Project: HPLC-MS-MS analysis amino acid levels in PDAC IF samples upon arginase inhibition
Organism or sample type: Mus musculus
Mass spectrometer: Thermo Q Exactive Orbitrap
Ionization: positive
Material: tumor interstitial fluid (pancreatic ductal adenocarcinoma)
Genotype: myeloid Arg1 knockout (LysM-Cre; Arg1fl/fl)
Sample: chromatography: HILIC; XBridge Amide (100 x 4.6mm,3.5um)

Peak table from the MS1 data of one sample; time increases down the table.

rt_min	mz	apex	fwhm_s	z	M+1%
6.47	158.0123	2.2e5	23	-	-
6.47	297.9906	1.9e5	13	-	-
6.47	262.9820	1.8e5	10	-	-
6.47	265.1786	1.7e5	6	-	-
6.47	376.9314	1.5e5	9	-	-
6.47	186.9952	1.5e5	10	-	-
6.47	172.0400	1.3e5	13	-	-
6.47	360.9577	1.2e5	9	-	-
6.47	166.0512	1.2e5	22	-	-
6.47	300.9458	1.1e5	10	-	-
6.47	380.2551	8.9e4	10	-	-
6.47	220.9411	8.8e4	11	-	-
6.47	184.0454	8.7e4	14	-	-
6.47	354.9410	8.1e4	10	-	-
6.47	296.9272	7.2e4	11	-	-
6.47	316.9197	6.9e4	9	-	-
6.47	338.9665	6.6e4	9	-	-
6.47	206.0272	6.4e4	20	-	-
6.47	215.9313	5.9e4	10	-	-
6.47	254.9105	5.8e4	10	-	-
6.47	124.0239	5.7e4	20	-	-
6.47	197.9603	5.6e4	11	-	-
6.47	236.9151	5.5e4	10	-	-
6.47	259.0598	5.4e4	17	-	-
6.47	392.9061	5.1e4	6	-	-
6.47	284.9719	4.9e4	9	-	-
6.47	436.9437	4.7e4	7	-	-
6.47	256.9730	4.4e4	7	-	-
6.47	330.2263	4.2e4	14	-	-
6.47	91.0582	4.0e4	76	-	-
6.47	393.2466	3.8e4	9	-	-
6.47	238.9873	3.8e4	13	-	-
6.47	186.1120	3.7e4	14	-	-
6.47	166.9507	3.5e4	7	-	-
6.47	204.0156	3.2e4	16	-	-
6.47	241.9719	2.9e4	14	-	-
6.49	203.1500	6.1e5	9	-	-
6.49	128.0705	3.4e5	11	-	-
6.49	145.0970	2.8e5	9	-	-
6.49	163.1326	1.9e5	23	-	-
6.49	316.2338	6.6e4	7	-	-
6.49	250.1282	5.2e4	6	-	-
6.49	146.1578	4.9e4	17	-	-
6.49	250.2012	4.8e4	7	-	-
6.49	478.1969	4.8e4	7	-	-
6.49	288.0841	4.4e4	11	-	-
6.49	270.8845	4.3e4	9	-	-
6.49	246.7839	2.8e4	6	-	-
6.52	154.1225	6.2e5	9	1	9
6.52	379.1271	4.0e5	7	1	12
6.52	426.3204	1.8e5	7	1	30
6.52	396.1538	1.4e5	9	-	-
6.52	417.0832	1.3e5	6	-	-
6.52	136.1120	8.2e4	9	-	-
6.52	153.1384	7.3e4	9	-	-
6.52	401.1088	6.6e4	6	-	-
6.52	180.1589	6.2e4	16	-	-
6.52	141.1385	4.0e4	27	-	-
6.52	245.0423	3.1e4	14	-	-
6.54	184.0564	5.1e5	20	-	-
6.54	172.1465	4.5e5	10	-	-
6.54	217.0160	1.1e5	17	-	-
6.54	175.9894	8.2e4	14	-	-
6.54	142.1589	6.7e4	7	-	-
6.54	160.1807	6.4e4	24	-	-
6.54	192.2308	6.0e4	29	-	-
6.54	356.3624	4.8e4	7	-	-
6.54	384.3938	4.5e4	14	-	-
6.54	249.9220	4.3e4	16	-	-
6.54	201.0311	4.1e4	14	-	-
6.54	465.2599	4.0e4	23	-	-
6.54	377.3446	3.4e4	69	-	-
6.54	296.1367	3.2e4	6	-	-
6.54	219.0132	3.1e4	14	-	-
6.54	114.0548	3.1e4	73	-	-
6.54	110.0712	3.1e4	27	-	-
6.56	267.2064	1.7e5	7	-	-
6.56	288.1776	1.2e5	9	-	-
6.56	185.0510	1.2e5	7	-	-
6.56	65.0192	7.5e4	16	-	-
6.56	186.0539	6.3e4	22	-	-
6.56	140.0817	5.2e4	16	-	-
6.56	177.0181	5.2e4	16	-	-
6.56	194.9820	5.0e4	6	-	-
6.56	262.7576	3.7e4	17	-	-
6.56	260.7607	3.7e4	13	-	-
6.56	222.0420	3.6e4	20	-	-
6.56	193.0237	3.5e4	6	-	-
6.56	250.0239	3.3e4	7	-	-
6.56	246.8402	3.1e4	22	-	-
6.56	208.8955	2.9e4	13	-	-
6.56	208.9973	2.8e4	6	-	-
6.59	204.0268	9.8e4	17	-	-
6.59	314.2795	9.0e4	7	-	-
6.59	61.0393	7.8e4	7	-	-
6.59	179.0080	6.2e4	11	-	-
6.59	224.0292	6.1e4	7	-	-
6.59	89.0685	5.9e4	11	-	-
6.59	179.1034	5.5e4	7	-	-
6.59	319.0705	4.9e4	7	-	-
